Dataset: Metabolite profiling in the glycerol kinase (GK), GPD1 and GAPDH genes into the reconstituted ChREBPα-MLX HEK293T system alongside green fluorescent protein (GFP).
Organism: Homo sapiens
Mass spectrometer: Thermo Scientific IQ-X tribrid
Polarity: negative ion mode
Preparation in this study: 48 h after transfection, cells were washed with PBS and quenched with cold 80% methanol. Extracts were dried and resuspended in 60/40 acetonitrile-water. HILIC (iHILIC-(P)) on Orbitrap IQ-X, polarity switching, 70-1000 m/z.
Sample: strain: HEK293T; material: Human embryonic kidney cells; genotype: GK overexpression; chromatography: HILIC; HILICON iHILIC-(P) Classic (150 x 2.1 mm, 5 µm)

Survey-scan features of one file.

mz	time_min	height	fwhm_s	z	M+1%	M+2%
99.009	8.11	3.7e4	9	-	-	-
250.973	8.11	3.5e4	7	-	-	-
472.062	8.11	2.4e4	7	-	-	-
85.756	8.11	1.7e4	6	-	-	-
661.155	8.11	1.7e4	9	1	33	-
288.929	8.11	1.2e4	7	-	-	-
124.007	8.14	1.2e5	28	-	-	-
351.006	8.14	8.5e4	7	-	-	-
208.962	8.14	6.6e4	9	-	-	-
197.003	8.14	5.9e4	9	-	-	-
225.099	8.14	5.5e4	10	-	-	-
212.963	8.14	5.1e4	7	-	-	-
192.988	8.14	4.8e4	9	-	-	-
366.965	8.14	4.7e4	6	-	-	-
118.023	8.14	4.5e4	9	1	13	-
270.931	8.14	3.9e4	7	-	-	-
359.168	8.14	3.6e4	9	1	18	-
248.984	8.14	3.4e4	7	-	-	-
346.055	8.14	3.0e4	9	-	-	-
380.976	8.14	3.0e4	6	-	-	-
256.969	8.14	2.8e4	9	-	-	-
193.035	8.14	2.5e4	15	-	-	-
350.009	8.14	2.4e4	6	-	-	-
274.980	8.14	2.2e4	9	-	-	-
410.027	8.14	2.2e4	9	-	-	-
85.755	8.14	2.2e4	6	-	-	-
296.021	8.14	2.2e4	6	-	-	-
365.002	8.14	2.1e4	6	-	-	-
552.989	8.14	1.9e4	6	-	-	-
163.025	8.14	1.8e4	9	-	-	-
437.161	8.14	1.4e4	4	-	-	-
564.041	8.14	1.4e4	6	-	-	-
402.987	8.14	1.3e4	7	-	-	-
468.129	8.16	2.0e5	8	1	17	-
319.043	8.16	1.4e5	6	-	-	-
327.029	8.16	1.1e5	6	-	-	-
253.050	8.16	1.1e5	9	-	-	-
640.142	8.16	3.4e4	7	-	-	-
229.083	8.16	3.0e4	12	-	-	-
173.540	8.16	2.9e4	7	-	-	-
326.033	8.16	2.3e4	6	-	-	-
103.040	8.16	2.2e4	19	-	-	-
402.072	8.16	1.7e4	7	-	-	-
196.038	8.16	1.3e4	9	-	-	-
172.025	8.16	1.2e4	14	-	-	-
174.088	8.19	1.7e5	8	1	7	-
317.028	8.19	1.6e5	6	-	-	-
131.083	8.19	1.3e5	8	1	4	-
133.014	8.19	7.0e4	6	-	-	-
495.042	8.19	4.5e4	8	-	-	-
325.014	8.19	2.3e4	8	-	-	-
335.079	8.19	1.9e4	6	-	-	-
449.080	8.19	1.7e4	8	-	-	-
558.064	8.21	3.8e4	8	1	20	-
259.022	8.24	1.4e5	9	-	-	-
194.997	8.24	7.5e4	11	-	-	-
171.041	8.24	6.5e4	8	-	-	-
203.067	8.24	5.9e4	9	-	-	-
401.015	8.24	5.7e4	9	-	-	-
274.104	8.24	4.0e4	9	-	-	-
145.019	8.24	3.7e4	6	-	-	-
145.021	8.24	3.7e4	8	-	-	-
493.026	8.24	3.3e4	6	-	-	-
185.057	8.24	3.1e4	12	-	-	-
331.043	8.24	2.4e4	6	-	-	-
101.028	8.24	2.4e4	9	-	-	-
101.020	8.24	1.3e4	6	-	-	-
145.023	8.24	1.2e4	6	-	-	-
365.999	8.26	2.4e4	6	-	-	-
400.974	8.26	2.3e4	6	-	-	-
196.001	8.26	1.9e4	12	-	-	-
476.074	8.26	1.4e4	7	-	-	-
322.998	8.26	1.3e4	6	-	-	-
200.986	8.29	1.3e5	7	-	-	-
398.955	8.29	1.2e5	6	-	-	-
380.944	8.29	1.1e5	6	-	-	-
268.916	8.29	7.8e4	7	-	-	-
246.968	8.29	6.6e4	6	-	-	-
228.957	8.29	4.1e4	6	-	-	-
435.145	8.29	4.1e4	10	-	-	-
174.947	8.29	2.4e4	10	-	-	-
360.016	8.29	2.1e4	10	-	-	-
423.030	8.29	1.9e4	9	-	-	-
266.967	8.29	1.7e4	6	-	-	-
160.949	8.29	1.6e4	13	-	-	-
239.034	8.29	1.4e4	6	-	-	-
122.976	8.29	1.4e4	12	-	-	-
83.014	8.29	1.4e4	13	-	-	-
644.029	8.31	1.8e5	6	1	19	11
98.967	8.31	1.8e5	10	-	-	-
98.025	8.31	1.6e5	12	-	-	-
87.009	8.31	1.4e5	12	1	4	5
248.957	8.31	1.4e5	7	-	-	-
632.070	8.31	1.2e5	9	1	19	-
628.055	8.31	1.2e5	6	1	16	-
313.044	8.31	1.1e5	6	-	-	-
789.139	8.31	1.1e5	7	1	27	-
116.960	8.31	9.3e4	16	-	-	-
710.047	8.31	7.8e4	7	1	18	-
265.148	8.31	7.5e4	9	1	12	-
96.009	8.31	6.9e4	10	-	-	-
255.233	8.31	5.5e4	13	1	16	-
73.029	8.31	5.3e4	7	-	-	-
85.004	8.31	4.8e4	10	-	-	-
95.980	8.31	4.8e4	10	-	-	-
75.009	8.31	4.6e4	9	-	-	-
684.051	8.31	4.6e4	7	-	-	-
563.067	8.31	4.2e4	7	-	-	-
487.099	8.31	4.1e4	7	-	-	-
236.077	8.31	3.6e4	6	-	-	-
84.009	8.31	3.3e4	9	-	-	-
212.075	8.31	3.1e4	9	-	-	-
402.994	8.31	3.1e4	7	-	-	-
85.029	8.31	3.0e4	10	-	-	-
100.986	8.31	2.9e4	9	-	-	-
71.014	8.31	2.7e4	9	-	-	-
124.040	8.31	2.6e4	13	-	-	-
116.900	8.31	2.5e4	10	-	-	-
72.009	8.31	2.4e4	9	-	-	-
110.025	8.31	2.2e4	12	-	-	-
631.073	8.31	2.1e4	9	-	-	-
148.040	8.31	2.1e4	12	-	-	-
709.049	8.31	2.0e4	7	-	-	-
75.634	8.31	1.8e4	6	-	-	-
156.066	8.31	1.8e4	9	-	-	-
133.052	8.31	1.8e4	12	-	-	-
123.045	8.31	1.8e4	12	-	-	-
109.041	8.31	1.8e4	10	-	-	-
105.019	8.31	1.7e4	12	-	-	-
118.992	8.31	1.7e4	12	-	-	-
172.958	8.31	1.7e4	13	-	-	-
137.024	8.31	1.7e4	9	-	-	-
72.970	8.31	1.6e4	9	-	-	-
123.056	8.31	1.6e4	10	-	-	-
155.046	8.31	1.6e4	7	-	-	-
602.145	8.31	1.6e4	7	-	-	-
157.123	8.31	1.6e4	13	-	-	-
75.633	8.31	1.6e4	7	-	-	-
197.097	8.31	1.5e4	9	-	-	-
149.994	8.31	1.5e4	18	-	-	-
100.004	8.31	1.5e4	10	-	-	-
610.040	8.31	1.5e4	7	-	-	-
154.975	8.31	1.5e4	9	-	-	-
336.510	8.31	1.2e4	7	-	-	-
118.897	8.31	1.2e4	12	-	-	-
111.020	8.34	2.1e5	9	1	5	-
380.026	8.34	1.7e5	6	-	-	-
151.518	8.34	1.3e5	7	-	-	-
494.046	8.34	1.1e5	7	1	13	-
151.521	8.34	8.9e4	9	-	-	-
300.049	8.34	7.0e4	9	-	-	-
855.065	8.34	6.1e4	7	-	-	-
282.038	8.34	5.7e4	7	-	-	-
393.094	8.34	5.7e4	9	-	-	-
100.040	8.34	5.5e4	10	-	-	-
334.125	8.34	5.4e4	7	-	-	-
82.030	8.34	5.2e4	9	-	-	-
89.028	8.34	5.0e4	13	-	-	-
839.090	8.34	4.4e4	6	-	-	-
182.997	8.34	4.3e4	12	-	-	-
614.060	8.34	4.1e4	9	-	-	-
135.045	8.34	3.5e4	13	-	-	-
201.017	8.34	3.5e4	7	-	-	-
610.065	8.34	2.8e4	6	2	69	-
89.029	8.34	2.4e4	9	-	-	-
91.040	8.34	2.4e4	9	-	-	-
93.034	8.34	2.4e4	10	-	-	-
151.768	8.34	2.4e4	7	-	-	-
87.045	8.34	2.0e4	12	-	-	-
270.812	8.34	1.9e4	15	-	-	-
101.061	8.34	1.7e4	10	-	-	-
151.772	8.34	1.7e4	7	-	-	-
94.030	8.34	1.6e4	12	-	-	-
171.077	8.34	1.6e4	13	-	-	-
128.072	8.34	1.5e4	9	-	-	-
105.997	8.34	1.5e4	12	-	-	-
166.975	8.34	1.4e4	12	-	-	-
139.897	8.34	1.3e4	10	-	-	-
341.109	8.34	1.3e4	9	-	-	-
247.984	8.36	1.1e5	10	-	-	-
211.025	8.36	1.1e5	7	-	-	-
89.026	8.36	8.9e4	12	-	-	-
232.010	8.36	7.6e4	10	-	-	-
403.053	8.36	6.2e4	7	-	-	-
604.130	8.36	5.2e4	9	-	-	-
102.970	8.36	4.7e4	7	-	-	-
233.078	8.36	4.2e4	10	-	-	-
459.020	8.36	3.7e4	7	-	-	-
382.042	8.36	3.4e4	9	-	-	-
815.165	8.36	2.9e4	6	-	-	-
108.012	8.36	2.9e4	12	-	-	-
591.061	8.36	2.7e4	6	-	-	-
443.046	8.36	2.7e4	6	-	-	-
200.947	8.36	2.6e4	6	-	-	-
97.041	8.36	2.6e4	10	-	-	-
193.015	8.36	2.2e4	7	-	-	-
250.973	8.36	2.1e4	10	-	-	-
140.046	8.36	1.7e4	10	-	-	-
327.950	8.36	1.5e4	7	-	-	-
654.081	8.36	1.4e4	6	-	-	-
146.025	8.36	1.2e4	13	-	-	-
151.061	8.36	1.2e4	13	-	-	-
501.030	8.39	1.4e5	6	-	-	-
96.974	8.39	6.6e4	7	-	-	-
288.006	8.39	3.1e4	9	-	-	-
271.984	8.39	2.9e4	6	-	-	-
130.998	8.39	2.7e4	7	-	-	-
614.089	8.39	2.7e4	6	-	-	-
670.055	8.39	2.3e4	7	-	-	-
70.233	8.39	1.3e4	6	-	-	-
517.111	8.41	2.3e4	10	-	-	-
189.040	8.41	2.3e4	7	-	-	-
210.008	8.43	9.3e4	7	-	-	-
191.020	8.43	6.7e4	12	-	-	-
484.073	8.43	5.2e4	7	-	-	-
260.089	8.43	5.0e4	13	-	-	-
440.047	8.43	2.2e4	8	-	-	-
399.009	8.46	6.3e4	6	-	-	-
519.041	8.46	5.3e4	5	-	-	-
322.044	8.46	3.3e4	9	-	-	-
280.104	8.46	2.9e4	8	-	-	-
148.991	8.46	2.6e4	6	-	-	-
298.070	8.46	2.5e4	6	-	-	-
730.077	8.46	1.8e4	5	-	-	-
326.989	8.49	1.4e5	6	-	-	-
164.986	8.49	1.3e5	6	-	-	-
308.005	8.49	9.4e4	6	-	-	-
196.895	8.49	9.1e4	5	-	-	-
388.065	8.49	5.2e4	5	-	-	-
275.125	8.49	4.5e4	6	-	-	-
371.015	8.49	3.4e4	6	-	-	-
163.025	8.49	3.2e4	9	-	-	-
219.062	8.49	3.1e4	9	-	-	-
138.980	8.49	1.4e4	6	-	-	-
290.088	8.49	1.4e4	6	-	-	-
405.982	8.51	6.4e4	8	-	-	-
280.035	8.51	4.2e4	12	-	-	-
268.983	8.51	3.6e4	20	-	-	-
497.101	8.51	2.1e4	9	-	-	-
711.116	8.51	2.0e4	6	-	-	-
176.925	8.51	1.6e4	9	-	-	-
512.822	8.54	1.3e5	9	1	6	-
414.846	8.54	1.2e5	8	-	-	-
174.947	8.54	8.0e4	18	-	-	-
254.913	8.54	6.8e4	9	-	-	-
334.879	8.54	5.5e4	8	-	-	-
232.902	8.54	4.3e4	17	-	-	-
467.091	8.54	2.8e4	8	-	-	-
140.917	8.54	2.6e4	9	-	-	-
399.046	8.54	2.5e4	8	-	-	-
236.903	8.54	2.5e4	11	-	-	-
610.799	8.54	2.3e4	8	-	-	-
397.889	8.54	2.2e4	9	-	-	-
220.884	8.54	2.2e4	8	-	-	-
404.053	8.54	1.3e4	17	-	-	-
378.012	8.54	1.2e4	8	-	-	-
96.972	8.56	1.5e5	10	1	3	89
398.886	8.56	7.7e4	9	-	-	-
330.879	8.56	7.2e4	11	-	-	-
428.856	8.56	6.2e4	9	-	-	-
390.900	8.56	5.8e4	9	-	-	-
78.961	8.56	5.1e4	10	-	-	-
314.905	8.56	5.1e4	11	-	-	-
285.019	8.56	4.9e4	10	-	-	-
412.882	8.56	3.3e4	11	-	-	-
475.989	8.56	3.3e4	9	-	-	-
140.977	8.56	3.2e4	14	-	-	-
496.863	8.56	2.4e4	11	-	-	-
445.016	8.56	1.8e4	9	-	-	-
488.877	8.56	1.6e4	8	-	-	-
526.832	8.56	1.5e4	11	-	-	-
187.001	8.56	1.5e4	12	-	-	-
214.892	8.56	1.5e4	14	-	-	-
573.966	8.56	1.4e4	8	-	-	-
158.925	8.59	7.8e4	9	-	-	-
132.946	8.59	7.6e4	10	-	-	-
347.040	8.59	3.4e4	8	-	-	-
412.869	8.59	2.5e4	6	-	-	-
398.955	8.59	1.3e4	8	-	-	-
239.077	8.61	1.1e5	9	1	9	-
215.033	8.61	9.5e4	9	1	7	29
621.975	8.61	5.6e4	6	-	-	-
246.073	8.61	5.4e4	9	-	-	-
134.943	8.61	3.1e4	10	-	-	-
643.947	8.61	2.9e4	7	-	-	-
159.030	8.61	2.7e4	9	-	-	-
216.928	8.61	2.7e4	14	-	-	-
359.119	8.61	2.7e4	7	-	-	-
290.967	8.61	2.4e4	7	-	-	-
760.086	8.61	2.1e4	11	-	-	-
106.505	8.61	2.0e4	7	-	-	-
225.062	8.61	2.0e4	9	-	-	-
97.974	8.61	2.0e4	10	-	-	-
106.507	8.61	1.6e4	7	-	-	-
198.918	8.61	1.5e4	15	-	-	-
230.991	8.61	1.5e4	9	-	-	-
629.961	8.61	1.2e4	9	-	-	-
283.511	8.61	1.2e4	9	-	-	-
346.055	8.64	1.0e5	9	1	12	-
231.027	8.64	8.8e4	9	-	-	-
117.019	8.64	7.4e4	10	-	-	-
853.050	8.64	7.1e4	7	1	31	-
207.044	8.64	6.6e4	7	-	-	-
72.993	8.64	3.7e4	7	-	-	-
140.012	8.64	3.5e4	7	-	-	-
141.019	8.64	3.4e4	9	-	-	-
125.024	8.64	3.1e4	9	-	-	-
561.954	8.64	2.9e4	7	-	-	-
205.052	8.64	2.9e4	10	-	-	-
99.009	8.64	2.8e4	11	-	-	-
329.004	8.64	2.6e4	9	-	-	-
659.931	8.64	2.4e4	9	-	-	-
159.011	8.64	2.3e4	7	-	-	-
545.968	8.64	2.0e4	6	-	-	-
294.993	8.64	1.3e4	6	-	-	-
177.040	8.64	1.2e4	9	-	-	-
321.063	8.66	7.4e4	12	1	16	-
134.925	8.66	3.2e4	26	-	-	-
320.067	8.66	1.9e4	11	-	-	-
118.952	8.66	1.8e4	25	-	-	-
447.991	8.66	1.4e4	9	-	-	-
326.989	8.69	8.9e4	8	-	-	-
238.977	8.69	6.5e4	12	-	-	-
237.981	8.69	1.5e4	12	-	-	-
203.067	8.71	1.9e5	8	1	7	-
261.109	8.71	7.1e4	6	-	-	-
371.019	8.71	3.2e4	6	-	-	-
243.098	8.71	1.9e4	8	-	-	-
198.992	8.71	1.7e4	8	-	-	-
185.057	8.71	1.5e4	11	-	-	-
152.986	8.74	1.8e5	8	1	3	5
196.895	8.74	1.4e5	9	-	-	-
266.968	8.74	1.0e5	11	-	-	-
216.981	8.74	8.0e4	8	-	-	-
322.044	8.74	6.3e4	8	-	-	-
149.009	8.74	3.8e4	8	-	-	-
268.997	8.74	3.5e4	8	-	-	-
96.960	8.74	2.8e4	11	-	-	-
302.979	8.74	2.4e4	14	-	-	-
197.895	8.74	1.7e4	9	-	-	-
265.148	8.76	6.8e4	12	1	11	-
268.916	8.76	3.0e4	8	-	-	-
200.986	8.76	2.6e4	11	-	-	-
303.049	8.76	2.4e4	8	-	-	-
122.976	8.76	1.5e4	8	-	-	-
89.021	8.76	1.4e4	14	-	-	-
463.168	8.76	1.3e4	8	-	-	-
167.997	8.76	1.2e4	8	-	-	-
356.999	8.79	1.6e5	8	1	7	-
429.020	8.79	8.2e4	8	1	8	-
338.989	8.79	5.9e4	8	-	-	-
485.101	8.79	3.9e4	9	1	20	-
506.091	8.79	3.3e4	6	-	-	-
358.947	8.79	2.6e4	6	-	-	-
416.060	8.79	2.4e4	8	-	-	-
317.058	8.79	1.5e4	8	-	-	-
228.051	8.82	1.6e5	11	1	10	-
383.113	8.82	1.6e5	8	1	14	-
519.051	8.82	9.4e4	8	-	-	-
339.123	8.82	1.8e4	6	-	-	-
225.985	8.84	4.0e4	8	-	-	-
261.038	8.84	2.9e4	9	-	-	-
266.088	8.84	2.7e4	12	-	-	-
148.044	8.84	2.3e4	16	-	-	-
140.072	8.84	1.9e4	11	-	-	-
275.088	8.84	1.8e4	6	-	-	-
168.981	8.87	6.0e4	9	-	-	-
241.012	8.89	4.1e4	9	-	-	-
910.149	8.89	1.9e4	8	-	-	-
382.550	8.89	1.5e4	9	-	-	-
476.047	8.89	1.2e4	8	-	-	-
259.016	8.92	1.0e5	9	1	7	11
145.062	8.92	9.6e4	45	1	5	-
112.040	8.92	9.2e4	45	1	5	-
243.042	8.92	7.1e4	8	1	9	-
481.085	8.92	7.0e4	9	1	13	-
449.152	8.92	6.5e4	8	1	15	-
80.965	8.92	6.2e4	20	-	-	-
454.571	8.92	6.0e4	9	2	30	-
147.030	8.92	4.6e4	14	-	-	-
86.025	8.92	4.0e4	8	-	-	-
356.993	8.92	3.7e4	8	-	-	-
465.109	8.92	3.3e4	8	1	24	-
341.019	8.92	2.7e4	9	-	-	-
286.015	8.92	2.0e4	11	-	-	-
112.055	8.92	1.8e4	12	-	-	-
116.900	8.92	1.7e4	19	-	-	-
348.087	8.92	1.4e4	8	-	-	-
114.058	8.92	1.3e4	16	-	-	-
454.970	8.92	1.2e4	9	-	-	-
88.042	8.92	1.2e4	12	-	-	-
308.099	8.94	1.5e5	8	1	15	-
76.970	8.94	1.1e5	22	-	-	-
124.007	8.94	7.7e4	12	-	-	-
221.050	8.94	6.9e4	8	-	-	-
221.047	8.94	6.7e4	8	-	-	-
188.056	8.94	5.7e4	6	-	-	-
179.020	8.94	4.5e4	9	-	-	-
89.021	8.94	2.5e4	26	-	-	-
445.053	8.94	2.4e4	6	-	-	-
